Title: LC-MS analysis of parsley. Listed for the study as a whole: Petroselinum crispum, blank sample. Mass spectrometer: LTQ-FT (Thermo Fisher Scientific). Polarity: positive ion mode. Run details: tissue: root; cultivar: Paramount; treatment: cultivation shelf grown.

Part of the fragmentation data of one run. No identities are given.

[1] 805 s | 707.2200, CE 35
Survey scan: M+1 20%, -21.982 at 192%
363.8372, 0.25 / 364.8080, 0.13 / 383.1880, 0.07 / 515.3796, 0.08 / 517.2140, 0.09 / 526.2219, 0.36 / 527.3398, 0.27 / 543.2151, 0.69 / 544.2579, 0.94 / 545.2123, 1.00

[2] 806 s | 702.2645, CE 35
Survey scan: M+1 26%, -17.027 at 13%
514.2772, 0.24 / 525.2095, 0.35 / 532.9993, 1.00 / 543.2675, 0.98 / 558.5925, 0.09 / 568.3146, 0.09 / 638.4340, 0.05 / 660.4153, 0.04

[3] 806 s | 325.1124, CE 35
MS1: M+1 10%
212.0797, 0.04 / 268.1530, 1.00 / 269.1559, 0.30 / 271.0032, 0.03 / 288.9627, 0.10

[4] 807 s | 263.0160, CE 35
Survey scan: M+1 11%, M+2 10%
84.0542, 0.10 / 129.0672, 0.15 / 130.0742, 0.39 / 134.1632, 0.09 / 146.9829, 0.87 / 199.0900, 0.18 / 209.2247, 0.18 / 217.0453, 0.26 / 227.0506, 0.65 / 245.0376, 1.00

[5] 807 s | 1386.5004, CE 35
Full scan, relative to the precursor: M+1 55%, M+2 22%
1029.4211, 1.00

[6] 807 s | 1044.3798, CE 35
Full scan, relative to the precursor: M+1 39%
690.7520, 0.13 / 883.3663, 0.62 / 946.8635, 0.13 / 1001.7605, 1.00

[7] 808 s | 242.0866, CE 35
189.0790, 0.13 / 198.0832, 0.10 / 206.9654, 0.07 / 210.0016, 0.05 / 224.0069, 1.00 / 224.9318, 0.29

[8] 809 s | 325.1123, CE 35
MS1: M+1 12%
162.9411, 0.04 / 212.0735, 0.03 / 268.1651, 1.00 / 269.1578, 0.20 / 271.0886, 0.04 / 288.9727, 0.10

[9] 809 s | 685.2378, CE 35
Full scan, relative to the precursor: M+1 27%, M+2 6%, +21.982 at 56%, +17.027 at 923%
289.1065, 0.24 / 325.3849, 0.55 / 343.1638, 0.40 / 360.1303, 0.49 / 520.8516, 0.24 / 522.3752, 1.00 / 524.4000, 0.54 / 580.4896, 0.29 / 593.2127, 0.81 / 624.8273, 0.34

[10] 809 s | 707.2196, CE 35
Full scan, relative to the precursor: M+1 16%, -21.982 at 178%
365.0966, 0.35 / 382.2941, 0.07 / 424.7509, 0.35 / 484.7838, 0.28 / 516.1355, 0.11 / 517.3369, 0.11 / 525.3593, 0.07 / 543.1391, 0.11 / 544.1064, 1.00 / 545.0430, 0.68

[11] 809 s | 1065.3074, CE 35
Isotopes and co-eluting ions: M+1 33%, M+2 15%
698.4656, 0.15 / 700.2782, 0.09 / 714.7009, 0.16 / 902.4518, 0.25 / 903.7310, 0.14 / 919.4849, 0.30 / 920.4091, 0.28 / 921.1781, 1.00 / 1006.5488, 0.17 / 1048.7776, 0.09

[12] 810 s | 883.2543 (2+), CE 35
378.3590, 0.87 / 405.5888, 0.98 / 540.8451, 0.72 / 600.6278, 0.52 / 660.5410, 0.25 / 661.4652, 0.78 / 750.3611, 0.68 / 779.3453, 0.22 / 823.7504, 1.00
